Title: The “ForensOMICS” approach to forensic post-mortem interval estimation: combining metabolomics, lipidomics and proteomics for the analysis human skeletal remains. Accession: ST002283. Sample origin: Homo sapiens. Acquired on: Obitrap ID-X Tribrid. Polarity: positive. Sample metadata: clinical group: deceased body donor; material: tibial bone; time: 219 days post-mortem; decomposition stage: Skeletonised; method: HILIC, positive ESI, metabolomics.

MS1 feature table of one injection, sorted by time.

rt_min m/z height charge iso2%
9.90 190.794 4.4e4 - -
9.91 174.459 1.4e5 3 -
9.91 256.151 5.5e4 2 -
9.95 245.074 4.3e4 - -
9.96 168.074 5.6e4 - -
9.99 398.203 4.3e4 - -
10.00 211.105 6.0e4 - -
10.01 126.091 3.9e4 - -
10.02 233.087 5.8e4 - -
10.03 125.986 1.6e5 - -
10.03 769.545 1.4e5 - -
10.03 748.535 7.6e4 - -
10.03 378.175 7.1e4 - -
10.03 992.743 6.2e4 - -
10.03 460.311 5.6e4 - -
10.03 567.025 5.2e4 - -
10.03 538.009 5.0e4 - -
10.03 154.108 4.3e4 - -
10.03 372.187 4.2e4 - -
10.03 265.156 4.1e4 - -
10.03 660.984 4.0e4 - -
10.04 266.159 4.1e4 - -
10.06 301.150 1.1e5 - -
10.06 592.753 4.5e4 - -
10.07 126.055 3.0e5 - -
10.11 184.985 1.2e5 - -
10.11 139.987 6.7e4 - -
10.11 494.811 6.3e4 - -
10.11 140.995 5.2e4 - -
10.11 186.980 5.2e4 - -
10.11 471.795 4.9e4 - -
10.11 303.883 4.7e4 - -
10.11 259.139 4.6e4 - -
10.11 161.969 3.9e4 - -
10.13 168.124 6.8e4 - -
10.13 132.065 5.3e4 - -
10.14 281.121 1.2e5 - -
10.16 307.137 1.2e5 - -
10.16 383.091 5.8e4 - -
10.16 159.643 5.0e4 - -
10.16 158.513 4.7e4 - -
10.16 519.065 3.9e4 - -
10.17 325.980 2.0e5 1 -
10.17 257.993 1.5e5 - -
10.17 370.057 1.1e5 - -
10.17 243.028 1.1e5 - -
10.17 401.098 5.8e4 - -
10.17 460.026 4.8e4 - -
10.17 182.055 4.6e4 - -
10.18 126.055 3.1e5 - -
10.18 113.071 2.9e5 1 -
10.18 160.073 2.9e5 - -
10.18 197.032 2.9e5 1 9
10.18 173.462 1.5e5 - -
10.18 438.044 1.0e5 - -
10.18 541.159 1.0e5 - -
10.18 217.129 9.7e4 - -
10.18 563.141 6.7e4 - -
10.18 528.124 6.6e4 - -
10.18 475.102 6.6e4 - -
10.18 550.107 6.5e4 - -
10.18 423.080 5.5e4 - -
10.18 493.649 5.3e4 - -
10.18 393.209 5.1e4 - -
10.18 469.251 4.9e4 - -
10.18 577.135 4.9e4 - -
10.18 582.036 4.5e4 - -
10.18 534.051 4.4e4 - -
10.18 535.142 4.4e4 - -
10.18 668.481 4.1e4 - -
10.18 879.610 4.1e4 - -
10.18 117.065 3.9e4 - -
10.18 219.014 3.8e4 - -
10.18 513.161 3.8e4 - -
10.18 640.075 3.7e4 - -
10.19 305.156 4.6e4 - -
10.19 397.086 4.3e4 - -
10.20 451.078 1.0e5 - -
10.20 160.083 7.9e4 - -
10.20 347.962 9.7e4 - -
10.20 271.027 9.3e4 - -
10.20 159.101 8.5e4 - -
10.20 265.010 6.6e4 - -
10.20 332.997 5.3e4 - -
10.20 311.015 4.0e4 - -
10.20 415.950 3.9e4 - -
10.21 339.015 1.4e5 - -
10.21 400.985 5.3e4 - -
10.23 229.118 8.5e4 - -
10.23 197.089 4.7e4 - -
10.23 406.131 4.5e4 - -
10.23 173.092 4.1e4 - -
10.24 175.107 1.8e5 - -
10.24 301.150 1.2e5 - -
10.24 219.071 4.5e4 - -
10.24 341.125 4.5e4 - -
10.24 461.211 4.3e4 - -
10.26 271.139 2.6e5 1 -
10.27 125.986 1.7e5 - -
10.27 244.084 5.1e4 - -
10.27 690.493 4.8e4 - -
10.28 158.964 6.5e4 - -
10.30 508.325 5.2e4 - -
10.30 592.753 3.7e4 - -
10.31 226.951 2.2e5 - -
10.31 288.921 1.8e5 - -
10.34 383.192 4.0e4 - -
10.35 216.922 4.5e4 - -
10.36 191.466 4.5e4 - -
10.38 364.159 4.1e4 - -
10.39 511.326 4.1e4 2 -
10.39 521.771 4.0e4 - -
10.40 125.986 2.0e5 - -
10.41 240.180 5.8e4 - -
10.41 800.057 4.2e4 - -
10.41 567.361 3.8e4 - -
10.43 563.067 5.0e4 - -
10.43 285.155 4.1e4 - -
10.44 212.139 2.5e5 1 -
10.44 168.149 9.1e4 - -
10.44 533.717 5.1e4 - -
10.44 493.984 4.9e4 - -
10.44 660.984 4.2e4 - -
10.44 430.913 4.0e4 - -
10.50 424.896 4.2e4 - -
10.51 125.986 2.1e5 - -
10.52 494.811 6.3e4 - -
10.52 471.795 4.4e4 - -
10.57 748.034 1.4e5 1 -
10.57 733.517 9.3e4 - -
10.57 372.259 8.8e4 1 -
10.57 578.077 4.7e4 - -
10.57 523.000 4.6e4 - -
10.57 433.092 4.6e4 - -
10.57 427.075 4.3e4 - -
10.57 611.052 4.3e4 - -
10.57 607.428 4.2e4 - -
10.57 563.402 4.2e4 - -
10.57 609.386 4.2e4 - -
10.57 392.748 4.0e4 - -
10.57 435.195 3.9e4 - -
10.57 539.048 3.9e4 - -
10.57 858.099 3.7e4 - -
10.58 173.460 7.2e4 - -
10.58 621.391 5.1e4 - -
10.58 624.454 3.9e4 - -
10.59 356.909 5.5e4 - -
10.59 389.257 4.5e4 - -
10.59 581.701 4.0e4 3 -
10.59 643.906 3.9e4 - -
10.62 281.904 7.3e4 - -
10.69 287.134 7.5e4 - -
10.69 338.143 3.8e4 - -
10.70 130.049 8.8e4 - -
10.70 191.040 7.3e4 - -
10.72 147.076 7.2e4 - -
10.73 154.133 2.3e5 1 -
10.73 220.105 1.1e5 - -
10.78 278.080 5.2e4 - -
10.81 125.986 2.6e5 - -
10.81 814.073 8.2e4 - -
10.81 646.467 4.0e4 - -
10.84 255.192 4.6e4 - -
10.89 306.893 4.5e4 - -
10.89 508.659 3.8e4 - -
10.90 328.232 9.5e4 - -
10.90 284.206 8.0e4 - -
10.90 416.285 7.7e4 - -
10.90 696.436 7.0e4 - -
10.90 460.311 5.9e4 - -
10.90 548.392 5.4e4 - -
10.90 379.249 3.9e4 2 -
10.93 303.883 5.7e4 - -
10.93 343.875 3.8e4 - -
10.97 494.811 7.6e4 - -
10.98 471.795 5.8e4 - -
10.99 125.986 2.6e5 - -
11.04 152.947 5.0e4 - -
11.07 220.934 1.0e5 - -
11.08 220.150 8.5e4 3 -
11.09 164.920 5.3e4 - -
11.11 229.481 4.0e4 - -
11.14 494.811 2.6e5 - -
11.14 471.795 1.5e5 - -
11.14 521.771 4.2e4 - -
11.16 125.986 2.6e5 - -
11.16 423.064 6.2e4 - -
11.16 569.066 5.5e4 - -
11.16 517.044 5.2e4 - -
11.16 485.054 4.6e4 - -
11.17 464.021 6.4e4 - -
11.17 501.079 5.8e4 - -
11.17 434.096 4.0e4 - -
11.18 775.207 1.6e5 1 9
11.18 791.172 4.6e4 - -
11.18 843.194 3.9e4 1 -
11.20 274.273 4.4e4 - -
11.21 738.150 2.3e5 1 10
11.21 325.112 2.2e5 1 -
11.21 685.238 1.0e5 1 -
11.21 875.269 5.6e4 2 -
11.21 388.181 5.5e4 - -
11.21 704.211 5.0e4 2 -
11.22 427.075 2.7e5 1 3
11.22 396.034 1.9e5 1 -
11.22 769.190 1.4e5 - -
11.22 760.131 1.2e5 1 -
11.22 442.040 8.8e4 1 -
11.22 723.185 3.7e4 - -
11.23 305.156 4.2e4 - -
11.23 349.183 4.1e4 - -
11.23 445.048 4.1e4 - -
11.24 494.811 1.2e5 - -
11.24 471.795 6.2e4 - -
11.24 125.986 1.9e5 - -
11.24 173.463 4.1e4 - -
11.25 433.092 2.6e5 - -
11.25 449.057 7.4e4 - -
11.25 495.062 4.9e4 - -
11.25 765.178 3.9e4 - -
11.26 532.009 8.3e4 1 -
11.26 501.079 5.8e4 - -
11.26 423.064 4.5e4 - -
11.26 485.054 4.1e4 - -
11.26 517.044 4.0e4 - -
11.26 569.066 4.0e4 - -
11.27 173.460 4.6e4 - -
11.32 372.259 7.1e4 1 -
11.32 504.337 4.2e4 - -
11.32 493.984 4.1e4 - -
11.32 173.462 4.1e4 - -
11.32 508.325 3.8e4 - -
11.40 494.811 1.3e5 1 -
11.40 471.795 8.6e4 - -
11.42 240.180 5.1e4 - -
11.46 424.896 3.9e4 - -
11.48 158.964 4.5e4 - -
11.49 328.232 7.9e4 - -
11.49 401.262 6.0e4 - -
11.49 792.561 4.2e4 - -
11.55 139.988 6.9e4 - -
11.55 470.811 4.5e4 - -
11.55 161.969 3.7e4 - -
11.61 494.811 1.7e5 1 -
11.61 303.883 1.3e5 - -
11.61 471.795 9.9e4 1 -
11.61 521.771 4.5e4 - -
11.63 483.376 4.9e4 - -
11.68 173.461 4.6e4 - -
11.71 130.159 2.9e5 - -
11.73 288.921 2.7e5 1 -
11.73 220.934 1.4e5 - -
11.73 226.951 1.1e5 - -
11.73 356.909 8.3e4 - -
11.73 152.947 6.7e4 - -
11.73 350.892 5.2e4 - -
11.73 418.880 4.7e4 - -
11.73 362.865 4.1e4 - -
11.73 424.896 3.9e4 - -
11.75 118.086 2.5e5 - -
11.77 143.081 5.0e4 - -
11.79 202.227 4.2e4 - -
11.81 184.985 1.6e5 - -
11.81 143.959 8.6e4 - -
11.81 139.988 8.5e4 - -
11.81 186.980 7.3e4 - -
11.81 306.892 6.3e4 - -
11.81 281.904 5.7e4 - -
11.81 140.995 5.6e4 - -
11.81 161.969 5.1e4 - -
11.81 384.150 4.2e4 - -
11.82 343.875 4.8e4 - -
11.84 118.086 3.1e5 - -
11.84 130.159 3.0e5 - -
11.86 411.862 4.3e4 - -
11.89 303.883 1.1e5 - -
11.89 521.772 4.0e4 - -
11.90 494.811 1.1e5 - -
11.90 471.795 7.5e4 - -
11.90 143.081 3.7e4 - -
12.21 282.904 5.8e4 - -
12.22 581.701 4.2e4 - -
12.30 493.649 4.5e4 3 -
12.30 173.461 3.9e4 - -
12.32 494.811 5.0e4 - -
12.38 416.285 4.6e4 - -
12.46 287.860 5.6e4 - -
12.47 362.865 4.5e4 - -
12.50 294.878 6.8e4 - -
12.51 164.920 1.3e5 - -
12.52 204.908 3.8e4 - -
12.53 121.966 8.5e4 - -
12.53 226.890 6.5e4 - -
12.56 284.869 5.6e4 - -
12.57 262.887 1.6e5 - -
12.57 297.897 8.1e4 - -
12.57 382.837 6.2e4 - -
12.58 142.938 1.9e5 - -
12.59 601.851 4.2e4 - -
12.60 386.829 6.5e4 - -
12.61 381.874 1.4e5 - -
12.61 252.976 7.8e4 - -
12.61 248.021 7.6e4 - -
12.61 481.903 6.2e4 - -
12.61 367.971 5.8e4 - -
12.61 269.925 5.5e4 - -
12.61 363.015 5.3e4 - -
12.61 283.906 5.1e4 - -
12.61 482.964 5.0e4 - -
12.61 501.823 4.2e4 - -
12.61 403.855 4.1e4 - -
12.61 496.867 4.0e4 - -
12.61 137.983 3.8e4 - -
12.61 230.994 3.8e4 - -
12.62 366.909 1.3e5 - -
12.62 597.957 5.1e4 - -
12.62 235.950 3.8e4 - -
12.62 596.896 3.8e4 - -
12.65 236.947 4.8e4 - -
12.65 494.811 4.1e4 - -
12.67 218.974 1.0e5 - -
12.67 292.941 7.7e4 - -
12.67 486.858 6.7e4 - -
12.67 372.926 4.7e4 - -
12.68 371.865 8.8e4 - -
12.68 257.932 4.9e4 - -
12.68 491.813 4.9e4 - -
12.69 464.373 4.0e4 - -
12.72 195.958 5.2e4 - -
12.73 376.820 7.1e4 - -
12.79 164.920 1.1e5 - -
12.79 173.460 5.1e4 - -
12.79 226.890 5.1e4 - -
12.79 398.802 4.0e4 - -
12.82 284.869 4.4e4 - -
12.82 287.860 4.0e4 - -
12.86 151.035 1.9e5 - -
12.86 204.908 4.4e4 - -
12.86 471.795 4.1e4 - -
12.87 281.919 3.9e4 - -
12.87 276.964 3.9e4 - -
12.89 112.006 2.7e5 - -
12.89 221.007 4.9e4 - -
12.90 123.040 1.9e5 - -
12.90 293.961 6.6e4 1 34
12.90 311.970 4.3e4 - -
12.90 179.981 4.0e4 - -
12.90 216.950 3.9e4 - -
12.91 202.997 2.7e5 - -
12.91 239.966 1.2e5 1 15
12.91 316.977 8.6e4 - -
12.91 268.960 8.5e4 - -
12.91 332.963 4.2e4 - -
12.91 125.038 3.9e4 - -
12.92 169.045 2.3e5 1 15
12.92 337.969 2.2e5 - -
12.92 155.030 1.5e5 1 20
12.92 114.003 1.1e5 1 18
12.92 272.941 1.0e5 1 -
12.92 338.970 9.3e4 - -
12.92 132.014 9.2e4 - -
12.92 138.027 8.9e4 - -
12.92 314.953 7.9e4 - -
12.92 100.024 7.9e4 - -
12.92 170.041 4.5e4 - -
12.92 204.994 4.2e4 - -
12.93 111.009 2.9e5 1 -
12.93 129.020 2.8e5 1 -
12.93 146.029 1.8e5 1 18
12.93 410.923 1.1e5 - -
12.93 339.967 8.5e4 - -
12.93 355.979 8.4e4 - -
12.93 412.921 7.4e4 1 -
12.93 411.924 6.5e4 - -
12.93 382.941 6.4e4 1 -
12.93 496.908 4.8e4 1 87
12.93 340.916 4.0e4 - -
12.94 250.949 7.8e4 1 34
12.94 239.016 5.0e4 - -
12.94 291.976 4.9e4 - -
12.94 356.980 3.9e4 - -
12.95 118.086 1.7e5 - -
12.95 364.930 6.6e4 - -
12.99 297.932 6.4e4 1 -
13.00 318.936 6.6e4 1 -
13.00 266.927 5.4e4 - -
13.07 118.086 2.3e5 - -
13.14 164.920 7.1e4 - -
13.14 142.938 6.3e4 - -
13.14 523.000 4.0e4 - -
13.16 184.985 1.0e5 - -
13.16 139.987 6.3e4 - -
13.16 143.959 4.3e4 - -
13.16 140.995 4.2e4 - -
13.16 186.980 4.1e4 - -
13.24 372.259 6.1e4 - -
13.24 423.275 5.1e4 2 -
13.25 328.232 5.6e4 1 -
13.25 240.180 5.1e4 - -
13.25 262.887 3.8e4 - -
